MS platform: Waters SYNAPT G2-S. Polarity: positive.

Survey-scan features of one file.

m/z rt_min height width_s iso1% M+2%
437.2044 24.09 3.3e2 28 - -
402.4089 24.09 2.6e2 32 - -
349.1823 24.17 7.4e2 162 - -
317.1360 24.17 4.4e2 33 - -
393.2082 24.17 4.1e2 49 - -
379.1359 24.17 3.6e2 60 - -
685.4281 24.17 3.4e2 57 - -
237.1596 24.22 4.3e2 45 - -
635.4124 24.22 4.2e2 62 - -
389.3965 24.22 3.5e2 49 - -
631.1137 24.22 3.2e2 42 - -
234.0817 24.22 3.2e2 20 - -
787.6076 24.22 2.9e2 21 - -
271.1541 24.30 4.3e2 24 - -
459.3055 24.30 3.8e2 62 - -
788.6089 24.30 3.0e2 49 - -
441.3211 24.30 2.9e2 24 - -
320.2945 24.36 5.9e2 98 - -
527.2438 24.36 5.8e2 162 - -
504.1030 24.36 5.4e2 28 - -
261.1955 24.36 4.3e2 42 - -
400.9852 24.36 3.5e2 20 - -
825.7800 24.36 2.7e2 32 - -
308.2338 24.36 2.6e2 50 - -
340.3924 24.42 3.7e2 20 - -
818.6638 24.42 3.0e2 32 - -
459.2750 24.50 5.0e2 25 - -
605.4009 24.50 4.6e2 42 - -
363.3091 24.56 6.5e2 24 - -
664.4639 24.56 5.9e2 74 - -
458.2738 24.56 3.4e2 24 - -
